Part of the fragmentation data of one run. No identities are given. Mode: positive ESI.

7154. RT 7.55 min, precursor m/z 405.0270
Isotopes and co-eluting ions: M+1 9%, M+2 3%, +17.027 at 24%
MZ | 69.0342 | 97.0313 | 113.0404 | 177.0005 | 227.0775
Intensity | 18 | 999 | 36 | 11 | 29

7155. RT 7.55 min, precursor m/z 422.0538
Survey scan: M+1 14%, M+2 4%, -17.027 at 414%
MZ | 97.0313 | 113.0389 | 176.9986 | 227.0733
Intensity | 999 | 18 | 13 | 19

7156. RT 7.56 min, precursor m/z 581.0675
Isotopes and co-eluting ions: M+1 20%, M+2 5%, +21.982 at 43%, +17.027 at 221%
MZ | 69.0365 | 97.0313 | 113.0374 | 177.0024 | 178.9560 | 209.0693 | 227.0733 | 274.9923 | 292.9918 | 307.0463 | 325.0532 | 405.0240
Intensity | 25 | 999 | 36 | 25 | 25 | 18 | 73 | 31 | 25 | 18 | 12 | 45

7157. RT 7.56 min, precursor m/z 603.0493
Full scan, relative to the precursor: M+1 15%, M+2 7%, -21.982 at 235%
MZ | 200.9384 | 249.0594 | 296.9648 | 314.9796 | 329.0256 | 347.0361 | 384.0065 | 427.0108
Intensity | 35 | 18 | 45 | 26 | 37 | 21 | 15 | 999

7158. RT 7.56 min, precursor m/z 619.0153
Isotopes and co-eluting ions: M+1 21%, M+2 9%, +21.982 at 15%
MZ | 141.8486 | 158.1194 | 184.0814 | 194.9063 | 200.9404 | 216.9018 | 234.9184 | 244.9204 | 249.0594 | 296.9720 | 312.9302 | 328.9313 | 330.9377 | 344.9996 | 347.0414 | 363.0052 | 383.9983 | 399.9686 | 427.0079 | 442.9907 | 460.9885 | 601.0007
Intensity | 18 | 18 | 18 | 18 | 18 | 73 | 18 | 18 | 37 | 37 | 127 | 91 | 55 | 37 | 37 | 91 | 55 | 55 | 621 | 999 | 73 | 73

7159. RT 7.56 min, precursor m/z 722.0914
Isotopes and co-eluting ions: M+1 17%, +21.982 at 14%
MZ | 44.0515 | 97.0299 | 142.0311 | 221.9961 | 312.9203 | 318.0725 | 405.0183 | 442.9818 | 546.0455 | 582.2890 | 685.1412 | 722.0811
Intensity | 39 | 23 | 999 | 23 | 15 | 59 | 63 | 31 | 288 | 15 | 15 | 15

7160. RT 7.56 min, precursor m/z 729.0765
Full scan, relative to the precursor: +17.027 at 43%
MZ | 97.0313 | 142.0311 | 184.0757 | 184.2187 | 194.1497 | 209.0673 | 213.0260 | 221.9961 | 227.0754 | 241.0342 | 242.8792 | 253.0967 | 274.9783 | 287.8450 | 289.0695 | 292.9918 | 307.0413 | 308.1727 | 318.0750 | 325.0583 | 405.0353 | 546.0652
Intensity | 999 | 495 | 99 | 99 | 99 | 198 | 198 | 99 | 396 | 99 | 99 | 99 | 198 | 99 | 99 | 198 | 198 | 99 | 198 | 396 | 968 | 492

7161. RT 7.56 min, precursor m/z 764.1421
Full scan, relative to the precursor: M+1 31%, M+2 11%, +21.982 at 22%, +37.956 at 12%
MZ | 86.0989 | 125.0081 | 184.0814
Intensity | 19 | 12 | 999

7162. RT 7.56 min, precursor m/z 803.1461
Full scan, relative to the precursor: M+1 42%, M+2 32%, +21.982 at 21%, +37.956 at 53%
MZ | 62.0220 | 70.0667 | 78.0546 | 88.0371 | 105.1114 | 108.1428 | 125.0050 | 134.0355 | 155.9216 | 177.0734 | 178.1016 | 184.0776 | 223.0821 | 240.9273 | 252.1206 | 257.7280 | 267.9255 | 271.1997 | 274.2610 | 382.9112 | 626.0419 | 627.0515
Intensity | 28 | 57 | 28 | 28 | 28 | 28 | 57 | 85 | 28 | 28 | 28 | 577 | 999 | 28 | 28 | 28 | 28 | 28 | 28 | 28 | 57 | 114

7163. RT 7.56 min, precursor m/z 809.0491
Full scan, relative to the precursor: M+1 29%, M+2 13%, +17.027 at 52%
MZ | 97.0313 | 223.0905 | 227.0754 | 274.9900 | 292.9942 | 307.0487 | 325.0507 | 372.9502 | 387.0031 | 405.0296 | 485.0013 | 501.0495 | 518.2737 | 553.1125 | 633.0802 | 697.0153 | 711.0622 | 803.1500 | 809.0474
Intensity | 299 | 20 | 39 | 60 | 89 | 55 | 20 | 20 | 20 | 999 | 219 | 49 | 20 | 20 | 20 | 20 | 29 | 20 | 156

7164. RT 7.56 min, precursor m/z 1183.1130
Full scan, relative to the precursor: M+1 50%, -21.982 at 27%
MZ | 97.0327 | 172.2058 | 178.0716 | 187.8511 | 256.2253 | 293.0014 | 307.0339 | 325.0583 | 349.1154 | 374.8823 | 405.0353 | 427.0049 | 484.9951 | 603.0455 | 671.0737 | 751.0597 | 779.1052 | 809.0714 | 831.0286 | 927.1084 | 1007.0615 | 1183.1145
Intensity | 98 | 33 | 33 | 33 | 33 | 33 | 65 | 33 | 33 | 33 | 202 | 229 | 65 | 884 | 65 | 482 | 216 | 65 | 311 | 580 | 999 | 533

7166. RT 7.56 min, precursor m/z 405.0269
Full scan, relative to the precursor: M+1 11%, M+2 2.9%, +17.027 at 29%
MZ | 69.0352 | 97.0325 | 113.0372 | 227.0815
Intensity | 15 | 999 | 36 | 12

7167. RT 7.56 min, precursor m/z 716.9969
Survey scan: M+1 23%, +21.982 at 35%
MZ | 40.9578 | 87.8669 | 93.0919 | 95.1329 | 97.0311 | 113.0342 | 132.1206 | 161.1930 | 178.9557 | 195.8450 | 209.0650 | 227.0624 | 242.8986 | 266.1545 | 267.3136 | 279.0784 | 381.9570 | 442.9753 | 460.9788 | 506.9867 | 540.9631 | 619.0035
Intensity | 48 | 48 | 48 | 48 | 999 | 48 | 48 | 48 | 48 | 48 | 48 | 96 | 48 | 48 | 48 | 48 | 96 | 624 | 144 | 96 | 144 | 766

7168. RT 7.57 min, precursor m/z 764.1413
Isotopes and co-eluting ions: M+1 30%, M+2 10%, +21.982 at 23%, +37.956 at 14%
MZ | 86.0988 | 125.0017 | 184.0812
Intensity | 14 | 11 | 999

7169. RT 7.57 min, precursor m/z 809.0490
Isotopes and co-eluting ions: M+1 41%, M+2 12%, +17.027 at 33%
MZ | 52.9546 | 70.0631 | 86.1001 | 97.0311 | 125.0048 | 155.0767 | 166.0647 | 176.9984 | 184.0793 | 209.0609 | 227.0772 | 274.9872 | 289.0333 | 292.9914 | 307.0483 | 325.0629 | 405.0234 | 485.0005 | 501.0583 | 553.0984 | 711.0874 | 809.0543
Intensity | 15 | 15 | 15 | 431 | 31 | 15 | 15 | 15 | 432 | 31 | 46 | 83 | 31 | 125 | 61 | 31 | 999 | 216 | 76 | 61 | 46 | 182

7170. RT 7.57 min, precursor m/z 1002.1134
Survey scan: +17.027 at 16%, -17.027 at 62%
MZ | 97.0298 | 204.2627 | 273.0935 | 273.9093 | 274.9826 | 286.2303 | 289.2961 | 295.9263 | 302.9079 | 307.0483 | 308.8042 | 312.7061 | 405.0319 | 485.0098 | 501.0394 | 581.0612 | 598.0921 | 698.7444 | 711.0799 | 729.0758 | 809.0383 | 985.0563
Intensity | 40 | 13 | 13 | 13 | 13 | 13 | 13 | 13 | 13 | 27 | 13 | 13 | 263 | 27 | 27 | 54 | 27 | 27 | 27 | 182 | 999 | 67

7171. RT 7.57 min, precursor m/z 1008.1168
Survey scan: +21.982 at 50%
MZ | 136.0637 | 164.2063 | 177.9138 | 180.9258 | 196.1185 | 197.2123 | 212.7961 | 215.9979 | 221.9267 | 348.0941 | 427.0247 | 428.0504 | 464.5644 | 471.7955 | 516.1986 | 603.0585 | 604.0908 | 729.0606 | 752.1104 | 809.0543 | 832.0770 | 1002.2714
Intensity | 28 | 14 | 14 | 14 | 14 | 14 | 14 | 14 | 14 | 28 | 28 | 999 | 28 | 28 | 28 | 41 | 55 | 28 | 55 | 69 | 169 | 28

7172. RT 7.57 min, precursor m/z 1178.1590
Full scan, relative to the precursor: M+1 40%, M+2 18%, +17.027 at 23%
MZ | 248.0864 | 284.8909 | 286.7322 | 292.9890 | 370.9954 | 404.4975 | 405.0262 | 418.1009 | 428.0621 | 581.0747 | 598.0818 | 649.1131 | 729.0758 | 749.0841 | 778.9551 | 809.0383 | 810.0499 | 832.0486 | 905.1370 | 985.0872 | 1161.1534 | 1164.5464
Intensity | 26 | 13 | 13 | 13 | 13 | 26 | 95 | 26 | 38 | 38 | 38 | 38 | 262 | 26 | 26 | 999 | 26 | 26 | 64 | 306 | 51 | 26

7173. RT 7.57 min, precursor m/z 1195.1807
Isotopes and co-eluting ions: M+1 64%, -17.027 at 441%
MZ | 345.1532 | 402.1775 | 405.0319 | 581.0646 | 598.0989 | 649.1059 | 729.0758 | 740.0608 | 743.3524 | 763.0651 | 809.0543 | 864.5970 | 905.1201 | 939.1963 | 945.3999 | 953.4240 | 985.1003 | 1027.1797 | 1063.2863 | 1137.5835 | 1161.1534 | 1178.1874
Intensity | 61 | 61 | 92 | 61 | 92 | 122 | 477 | 61 | 61 | 61 | 964 | 61 | 425 | 61 | 61 | 61 | 999 | 61 | 61 | 61 | 393 | 61

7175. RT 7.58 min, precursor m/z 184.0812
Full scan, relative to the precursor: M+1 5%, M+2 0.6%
MZ | 45.0353 | 56.0513 | 58.0672 | 60.0827 | 71.0749 | 80.9768 | 86.0988 | 98.9873 | 104.1108 | 125.0048 | 166.0701 | 184.0812
Intensity | 120 | 19 | 11 | 116 | 258 | 21 | 810 | 539 | 56 | 999 | 34 | 27

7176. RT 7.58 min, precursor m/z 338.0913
MZ | 45.0344 | 56.0513 | 58.0672 | 60.0816 | 71.0749 | 80.9743 | 86.0988 | 98.9887 | 104.1093 | 125.0048 | 166.0683 | 181.0335 | 184.0812 | 258.1203 | 320.0753
Intensity | 16 | 35 | 10 | 85 | 282 | 40 | 999 | 463 | 398 | 994 | 41 | 12 | 91 | 17 | 12

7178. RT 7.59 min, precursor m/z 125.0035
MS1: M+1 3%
MZ | 40.0535 | 40.9947 | 42.0360 | 43.0387 | 45.0344 | 53.0723 | 57.0426 | 62.9696 | 68.0405 | 70.0302 | 80.0512 | 80.9756 | 82.0579 | 83.0027 | 84.0031 | 91.9740 | 98.9859 | 101.0760 | 104.8909 | 109.0786 | 112.0101 | 125.0017
Intensity | 76 | 76 | 304 | 152 | 304 | 76 | 76 | 152 | 152 | 76 | 76 | 876 | 76 | 76 | 76 | 76 | 999 | 76 | 76 | 76 | 76 | 228

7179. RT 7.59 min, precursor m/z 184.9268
MZ | 45.0344 | 46.0377 | 57.0543 | 59.0707 | 60.0816 | 61.0847 | 71.0737 | 72.0784 | 80.9756 | 86.1001 | 87.1019 | 98.9873 | 99.9938 | 105.1127 | 125.0033 | 126.0062 | 167.0695
Intensity | 70 | 47 | 15 | 10 | 59 | 62 | 52 | 209 | 27 | 25 | 999 | 557 | 13 | 66 | 603 | 339 | 45

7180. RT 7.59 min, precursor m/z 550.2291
MZ | 60.0838 | 61.0836 | 71.0749 | 72.0784 | 86.1001 | 87.1019 | 98.9873 | 104.1108 | 105.1156 | 125.0033 | 126.0062 | 167.0750 | 177.0396 | 184.0812 | 185.0817 | 231.0526 | 235.0280 | 243.0520 | 275.0269 | 367.1508 | 421.1007 | 475.1227
Intensity | 48 | 48 | 48 | 97 | 64 | 548 | 692 | 373 | 64 | 492 | 480 | 48 | 273 | 478 | 64 | 98 | 48 | 101 | 93 | 999 | 353 | 130

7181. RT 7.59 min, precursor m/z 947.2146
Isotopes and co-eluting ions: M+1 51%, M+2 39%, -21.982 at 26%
MZ | 104.1094 | 177.0358 | 184.0736 | 204.0901 | 209.8929 | 305.7200 | 313.7010 | 315.9702 | 318.0571 | 322.8875 | 329.3796 | 336.7972 | 341.7518 | 350.3528 | 367.1562 | 400.8231 | 421.1122 | 495.7404 | 625.0148 | 626.0411 | 758.4951 | 814.0790
Intensity | 32 | 32 | 54 | 22 | 11 | 11 | 11 | 11 | 11 | 11 | 11 | 11 | 11 | 22 | 999 | 22 | 32 | 22 | 22 | 22 | 22 | 22

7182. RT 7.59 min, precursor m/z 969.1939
MZ | 102.0604 | 104.1094 | 184.0755 | 185.0855 | 204.0961 | 367.1562 | 389.1372 | 410.0224 | 432.0404 | 436.8737 | 460.8220 | 517.9980 | 555.2888 | 580.0116 | 713.2103 | 766.1392 | 793.1635 | 872.0349 | 896.5156 | 947.2548 | 959.8226 | 969.1890
Intensity | 57 | 85 | 85 | 57 | 57 | 999 | 85 | 57 | 28 | 28 | 57 | 57 | 57 | 57 | 57 | 57 | 57 | 57 | 57 | 57 | 57 | 813

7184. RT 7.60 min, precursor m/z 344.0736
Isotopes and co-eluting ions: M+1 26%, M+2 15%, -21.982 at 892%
MZ | 89.0606 | 98.9831 | 104.1137 | 124.0451 | 136.0654 | 152.0344 | 169.0225 | 170.0454 | 174.9979 | 179.9932 | 186.9621 | 197.0190 | 201.1275 | 213.9087 | 215.0221 | 237.0100 | 240.0596 | 246.0564 | 266.0331 | 278.1800 | 284.0518 | 327.0957
Intensity | 140 | 210 | 70 | 210 | 70 | 681 | 70 | 999 | 140 | 70 | 70 | 210 | 70 | 70 | 663 | 70 | 70 | 140 | 70 | 70 | 210 | 210

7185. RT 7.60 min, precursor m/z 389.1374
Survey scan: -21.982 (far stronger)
MZ | 70.0643 | 81.0426 | 86.0975 | 101.0591 | 104.1108 | 111.0484 | 116.8674 | 122.0729 | 129.0597 | 146.9910 | 152.0586 | 170.0692 | 184.0755 | 187.1178 | 206.0624 | 206.1996 | 215.0263 | 220.0820 | 225.1352 | 250.0360 | 268.0633 | 344.0784
Intensity | 18 | 18 | 54 | 18 | 187 | 36 | 18 | 117 | 91 | 238 | 385 | 36 | 36 | 18 | 999 | 18 | 54 | 36 | 36 | 36 | 36 | 36

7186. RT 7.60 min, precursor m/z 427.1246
MZ | 72.0808 | 86.0975 | 104.1065 | 177.0433 | 184.0755 | 184.9747 | 195.0297 | 198.0955 | 206.0684 | 231.0612 | 244.0500 | 350.0346 | 368.0454 | 409.1094
Intensity | 22 | 148 | 30 | 13 | 17 | 17 | 13 | 22 | 22 | 13 | 999 | 161 | 153 | 142

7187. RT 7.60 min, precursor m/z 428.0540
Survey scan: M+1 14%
MZ | 97.0312 | 136.0654 | 232.0920 | 244.0500 | 245.0499 | 330.0712 | 348.0837 | 350.0294 | 351.0318 | 369.0463
Intensity | 30 | 999 | 14 | 37 | 48 | 15 | 96 | 11 | 15 | 14

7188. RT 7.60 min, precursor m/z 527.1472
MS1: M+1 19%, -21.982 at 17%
MZ | 86.0975 | 136.0670 | 146.9859 | 206.0644
Intensity | 12 | 31 | 84 | 999

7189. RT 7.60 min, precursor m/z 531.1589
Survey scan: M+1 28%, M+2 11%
MZ | 86.1014 | 184.0793 | 206.0604
Intensity | 12 | 999 | 67

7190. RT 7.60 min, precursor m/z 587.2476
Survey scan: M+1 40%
MZ | 146.9876 | 180.0950 | 184.0793 | 206.0644 | 489.0916 | 551.0909
Intensity | 19 | 999 | 156 | 51 | 23 | 39

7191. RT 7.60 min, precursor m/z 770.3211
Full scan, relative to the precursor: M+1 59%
MZ | 72.9124 | 156.8388 | 160.0655 | 176.9236 | 180.0988 | 184.0793 | 206.0604 | 208.0685 | 209.0955 | 212.7531 | 219.0803 | 219.7923 | 222.1048 | 261.1299 | 263.0638 | 267.0886 | 363.1682 | 367.1589 | 449.1104 | 504.0356 | 601.5997 | 734.1812
Intensity | 40 | 20 | 20 | 20 | 99 | 999 | 40 | 20 | 20 | 20 | 20 | 20 | 20 | 20 | 20 | 20 | 106 | 40 | 99 | 40 | 40 | 40

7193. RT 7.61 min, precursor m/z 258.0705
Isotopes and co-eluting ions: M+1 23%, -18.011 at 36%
MZ | 56.0513 | 60.0817 | 69.0003 | 86.0989 | 88.0832 | 98.9804 | 104.1094 | 125.0033 | 128.9959 | 136.8206 | 164.9420 | 165.8566 | 166.0684 | 166.9189 | 168.0793 | 170.0528 | 171.2186 | 171.8554 | 176.0481 | 184.0870 | 244.1687 | 248.0755
Intensity | 87 | 219 | 44 | 293 | 44 | 219 | 999 | 484 | 44 | 44 | 37 | 37 | 175 | 37 | 37 | 37 | 37 | 37 | 37 | 131 | 44 | 44

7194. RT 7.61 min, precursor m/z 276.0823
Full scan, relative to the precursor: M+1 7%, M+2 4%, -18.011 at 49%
MZ | 70.0679 | 84.0469 | 85.0316 | 93.0635 | 98.9734 | 102.0576 | 104.1166 | 111.0129 | 111.8763 | 130.0579 | 136.9390 | 138.0216 | 138.9842 | 154.9438 | 156.0303 | 159.1920 | 166.0666 | 168.0939 | 169.9777 | 176.0369 | 180.0291 | 226.1402
Intensity | 250 | 999 | 250 | 250 | 250 | 749 | 250 | 250 | 250 | 250 | 500 | 250 | 250 | 250 | 500 | 250 | 250 | 250 | 250 | 250 | 250 | 500

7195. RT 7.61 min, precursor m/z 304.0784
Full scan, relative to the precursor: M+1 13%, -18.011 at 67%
MZ | 43.0194 | 56.0492 | 60.0827 | 71.0749 | 84.0444 | 85.0290 | 86.1002 | 98.9874 | 104.1080 | 125.0002 | 129.0230 | 130.0563 | 138.0200 | 146.9876 | 150.0637 | 156.0321 | 166.0575 | 176.0388 | 184.0794 | 194.0517 | 206.0706 | 212.0629
Intensity | 13 | 20 | 43 | 20 | 37 | 20 | 282 | 13 | 13 | 153 | 13 | 20 | 13 | 168 | 13 | 20 | 38 | 20 | 999 | 94 | 108 | 81

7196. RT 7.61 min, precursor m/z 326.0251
MZ | 59.0523 | 60.0827 | 82.9669 | 84.0444 | 86.1015 | 87.0954 | 97.0312 | 98.0347 | 98.9846 | 102.8742 | 104.1137 | 105.9168 | 125.0033 | 146.9859 | 156.0268 | 160.0798 | 162.9572 | 184.0775 | 185.0837 | 206.0706 | 257.2971 | 266.0836
Intensity | 130 | 65 | 65 | 65 | 130 | 65 | 65 | 130 | 65 | 65 | 65 | 65 | 130 | 326 | 65 | 65 | 65 | 999 | 261 | 130 | 130 | 195

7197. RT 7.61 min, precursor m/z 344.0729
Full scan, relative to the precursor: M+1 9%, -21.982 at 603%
MZ | 41.9577 | 58.0501 | 63.8863 | 72.0820 | 86.1067 | 88.0423 | 89.0540 | 98.9860 | 119.8780 | 124.0404 | 152.0362 | 170.0473 | 174.9961 | 197.0112 | 215.0264 | 240.0532 | 246.0455 | 266.0814 | 284.0425 | 298.0627 | 327.0934 | 344.0734
Intensity | 29 | 29 | 58 | 29 | 29 | 29 | 29 | 157 | 58 | 157 | 377 | 622 | 58 | 58 | 999 | 58 | 87 | 58 | 87 | 58 | 58 | 408

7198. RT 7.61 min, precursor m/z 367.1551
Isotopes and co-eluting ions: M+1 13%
MZ | 86.0976 | 104.1094 | 125.0033 | 184.0794
Intensity | 37 | 152 | 17 | 999

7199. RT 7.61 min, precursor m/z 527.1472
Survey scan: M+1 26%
MZ | 86.0963 | 104.1094 | 125.0049 | 146.9876 | 184.0813 | 206.0625
Intensity | 38 | 131 | 17 | 62 | 680 | 999

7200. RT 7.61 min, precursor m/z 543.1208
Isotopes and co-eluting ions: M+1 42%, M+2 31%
MZ | 50.9671 | 54.0246 | 60.0827 | 104.1094 | 117.8555 | 119.8734 | 146.9825 | 153.0220 | 162.9608 | 181.8609 | 184.0870 | 190.9960 | 206.0605 | 219.1594 | 222.0379 | 222.9791 | 310.0429 | 347.0699 | 369.1032 | 396.0432 | 414.0678 | 483.7946
Intensity | 24 | 24 | 24 | 96 | 24 | 24 | 96 | 24 | 72 | 24 | 48 | 24 | 999 | 24 | 747 | 24 | 48 | 48 | 48 | 48 | 48 | 48

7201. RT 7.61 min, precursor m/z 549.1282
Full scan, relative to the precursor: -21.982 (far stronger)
MZ | 86.0963 | 104.1123 | 146.9876 | 153.1298 | 160.9755 | 183.7764 | 184.0775 | 185.0761 | 186.0754 | 188.0398 | 193.2108 | 196.1974 | 203.8052 | 204.9363 | 206.0585 | 210.8735 | 222.0379 | 402.0735 | 451.0218 | 453.1134 | 472.0065 | 513.1064
Intensity | 192 | 383 | 192 | 96 | 96 | 96 | 999 | 192 | 96 | 96 | 96 | 96 | 96 | 96 | 844 | 96 | 287 | 192 | 192 | 192 | 192 | 192

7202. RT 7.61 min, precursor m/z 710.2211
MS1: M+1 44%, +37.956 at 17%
MZ | 86.0989 | 104.1109 | 125.0033 | 184.0775 | 206.0645 | 323.0898 | 367.1510 | 389.1347 | 415.0235 | 620.3194
Intensity | 28 | 89 | 19 | 19 | 97 | 19 | 19 | 999 | 19 | 19

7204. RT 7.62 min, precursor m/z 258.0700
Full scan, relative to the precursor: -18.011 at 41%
MZ | 45.0353 | 46.9818 | 51.9885 | 54.0700 | 56.0524 | 58.0694 | 60.0817 | 61.0309 | 66.0806 | 71.0737 | 73.0325 | 74.0098 | 84.0469 | 86.1002 | 98.9776 | 104.1109 | 125.0049 | 152.0431 | 155.0348 | 166.0702 | 181.0261 | 184.0794
Intensity | 24 | 24 | 24 | 24 | 48 | 24 | 197 | 24 | 24 | 72 | 24 | 48 | 48 | 213 | 272 | 999 | 451 | 48 | 48 | 96 | 48 | 175

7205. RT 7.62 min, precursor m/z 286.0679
MZ | 57.0872 | 60.0838 | 67.0530 | 69.9973 | 71.0773 | 84.0469 | 86.0976 | 98.9888 | 104.1123 | 125.0002 | 146.9842 | 158.9616 | 166.0702 | 166.9479 | 182.9942 | 184.0775 | 184.9690 | 194.0438 | 206.0585 | 209.0062 | 227.0308 | 268.0910
Intensity | 35 | 105 | 35 | 35 | 70 | 35 | 525 | 70 | 654 | 105 | 105 | 70 | 70 | 70 | 70 | 270 | 176 | 141 | 105 | 999 | 141 | 216

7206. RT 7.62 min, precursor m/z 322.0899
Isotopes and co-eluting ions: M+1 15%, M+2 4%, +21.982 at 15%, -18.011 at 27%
MZ | 56.0524 | 84.0469 | 85.0303 | 102.0576 | 111.0084 | 128.0384 | 129.0214 | 130.0531 | 138.0216 | 152.0396 | 156.0338 | 166.0557 | 174.0437 | 176.0406 | 180.0366 | 184.0661 | 194.0517 | 198.0462 | 212.0629 | 222.0483 | 240.0619 | 258.0663
Intensity | 55 | 499 | 124 | 222 | 24 | 23 | 50 | 235 | 78 | 47 | 168 | 206 | 79 | 85 | 57 | 92 | 999 | 23 | 952 | 123 | 106 | 36

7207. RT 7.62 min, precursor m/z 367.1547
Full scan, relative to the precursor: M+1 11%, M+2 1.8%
MZ | 86.0989 | 104.1109 | 125.0033 | 184.0813
Intensity | 41 | 153 | 19 | 999

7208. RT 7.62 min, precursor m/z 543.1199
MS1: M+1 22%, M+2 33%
MZ | 86.0976 | 104.1094 | 125.0033 | 162.9608 | 184.0794 | 198.0937 | 222.0379 | 369.0924 | 543.1198
Intensity | 37 | 132 | 24 | 12 | 999 | 18 | 105 | 11 | 12

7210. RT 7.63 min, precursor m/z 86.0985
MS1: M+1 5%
MZ | 41.0325 | 42.0370 | 43.0240 | 44.0151 | 49.0118 | 49.9430 | 53.0468 | 53.9606 | 54.9448 | 56.0504 | 56.9377 | 57.0629 | 58.0619 | 58.9034 | 59.0740 | 60.0665 | 69.0108 | 70.0656 | 71.0762 | 78.0236 | 81.9143 | 86.0990
Intensity | 43 | 100 | 50 | 50 | 50 | 43 | 100 | 43 | 43 | 999 | 43 | 43 | 100 | 43 | 50 | 43 | 50 | 100 | 251 | 50 | 100 | 50

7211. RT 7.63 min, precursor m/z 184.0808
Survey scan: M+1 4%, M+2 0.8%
MZ | 45.0354 | 56.0514 | 58.0673 | 60.0828 | 71.0750 | 80.9757 | 86.0990 | 98.9875 | 104.1110 | 125.0050 | 166.0686 | 184.0796
Intensity | 142 | 24 | 11 | 130 | 315 | 25 | 999 | 649 | 64 | 970 | 38 | 31

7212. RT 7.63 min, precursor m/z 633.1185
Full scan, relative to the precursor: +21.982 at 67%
MZ | 45.0345 | 56.0504 | 58.0673 | 60.0828 | 71.0750 | 80.9757 | 86.0990 | 98.9875 | 104.1110 | 125.0035 | 166.0722 | 184.0796 | 572.1331
Intensity | 21 | 48 | 25 | 100 | 206 | 31 | 999 | 569 | 64 | 799 | 40 | 82 | 12

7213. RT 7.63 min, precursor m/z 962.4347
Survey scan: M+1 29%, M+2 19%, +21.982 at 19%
MZ | 108.1458 | 184.0739 | 204.0924 | 210.0338 | 241.2962 | 244.8656 | 253.2847 | 366.1638 | 367.1541 | 399.2075 | 407.8206 | 424.7922 | 427.2956 | 429.8093 | 431.1593 | 433.9771 | 435.2193 | 528.2202 | 800.3847 | 909.4736 | 921.0168 | 962.4296
Intensity | 24 | 48 | 36 | 12 | 12 | 12 | 12 | 24 | 36 | 24 | 12 | 12 | 12 | 12 | 12 | 12 | 68 | 141 | 36 | 24 | 24 | 999

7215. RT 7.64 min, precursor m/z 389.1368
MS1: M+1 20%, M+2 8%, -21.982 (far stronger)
MZ | 60.0839 | 65.0407 | 71.0868 | 81.0352 | 84.0844 | 86.0990 | 101.0635 | 104.1110 | 110.0703 | 111.0471 | 122.0747 | 128.0783 | 129.0567 | 130.0869 | 146.9878 | 152.0623 | 161.0042 | 184.0834 | 206.0627 | 210.1295 | 225.1335 | 268.0545
Intensity | 21 | 21 | 21 | 21 | 32 | 101 | 21 | 339 | 21 | 21 | 148 | 43 | 43 | 21 | 400 | 168 | 21 | 32 | 999 | 21 | 106 | 43

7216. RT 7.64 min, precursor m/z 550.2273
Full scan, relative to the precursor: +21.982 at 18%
MZ | 104.1110 | 177.0398 | 184.0815 | 198.0978 | 206.0688 | 231.0530 | 243.0502 | 245.0679 | 275.0204 | 287.1946 | 288.0693 | 318.0627 | 366.0347 | 367.1541 | 421.1043 | 475.1173
Intensity | 348 | 50 | 270 | 11 | 15 | 15 | 19 | 11 | 15 | 15 | 11 | 11 | 11 | 999 | 44 | 47

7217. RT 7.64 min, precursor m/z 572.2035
MZ | 104.1110 | 120.9484 | 152.8310 | 173.9141 | 177.0436 | 177.8523 | 184.0777 | 185.0744 | 197.1535 | 198.0899 | 204.0824 | 204.2571 | 206.0627 | 207.0767 | 213.8063 | 246.0700 | 305.1482 | 367.1514 | 389.1379 | 414.2570 | 475.1112 | 499.0322
Intensity | 238 | 83 | 42 | 42 | 42 | 42 | 999 | 42 | 42 | 83 | 42 | 42 | 209 | 42 | 42 | 125 | 230 | 663 | 619 | 83 | 83 | 83

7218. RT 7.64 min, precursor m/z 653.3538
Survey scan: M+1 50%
MZ | 86.0964 | 138.8369 | 151.0675 | 161.9114 | 162.8031 | 173.1015 | 179.8163 | 184.0796 | 185.0763 | 187.0373 | 206.0627 | 218.0584 | 250.0942 | 265.2067 | 270.8806 | 271.7625 | 290.2536 | 294.8375 | 367.1676 | 383.7864 | 448.4949 | 472.1353
Intensity | 159 | 79 | 79 | 79 | 79 | 79 | 79 | 999 | 79 | 79 | 79 | 79 | 159 | 79 | 79 | 79 | 79 | 79 | 79 | 79 | 79 | 159

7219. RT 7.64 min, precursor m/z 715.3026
MZ | 74.0534 | 116.0683 | 126.1358 | 135.0675 | 144.9875 | 169.0867 | 171.9791 | 180.0915 | 184.0796 | 191.9063 | 198.9037 | 208.1195 | 216.8233 | 220.8440 | 226.1722 | 299.0368 | 308.0742 | 319.8598 | 338.1196 | 367.1514 | 369.0659 | 557.8792
Intensity | 29 | 29 | 29 | 57 | 29 | 29 | 57 | 999 | 86 | 29 | 29 | 29 | 29 | 29 | 29 | 29 | 57 | 29 | 29 | 57 | 29 | 57

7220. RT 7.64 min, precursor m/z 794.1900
MZ | 104.1024 | 139.1783 | 142.8380 | 143.8121 | 144.1595 | 165.0686 | 166.1048 | 176.0147 | 180.0953 | 184.0758 | 190.9710 | 198.1077 | 203.9800 | 206.0607 | 233.2629 | 236.0054 | 237.8398 | 367.1541 | 389.1434 | 453.3234 | 542.3477 | 632.8330
Intensity | 89 | 89 | 45 | 45 | 45 | 45 | 45 | 45 | 45 | 285 | 45 | 45 | 45 | 45 | 45 | 45 | 45 | 999 | 179 | 89 | 89 | 89

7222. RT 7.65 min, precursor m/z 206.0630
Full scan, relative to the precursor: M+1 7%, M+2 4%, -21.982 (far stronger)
MZ | 56.0514 | 58.0672 | 60.0828 | 70.0702 | 71.0737 | 83.0015 | 86.0976 | 104.1094 | 111.0114 | 124.0264 | 146.9843 | 150.0672
Intensity | 39 | 11 | 11 | 14 | 355 | 17 | 999 | 62 | 11 | 11 | 140 | 11

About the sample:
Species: Homo sapiens
Mass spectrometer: ABI Sciex 6600 TripleTOF
Preparation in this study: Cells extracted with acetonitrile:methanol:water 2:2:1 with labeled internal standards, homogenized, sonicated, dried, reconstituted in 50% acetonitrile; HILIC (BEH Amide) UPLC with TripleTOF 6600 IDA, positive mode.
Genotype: YEATS5 knockdown
Material: breast cancer cells
Strain: MCF-7
Sample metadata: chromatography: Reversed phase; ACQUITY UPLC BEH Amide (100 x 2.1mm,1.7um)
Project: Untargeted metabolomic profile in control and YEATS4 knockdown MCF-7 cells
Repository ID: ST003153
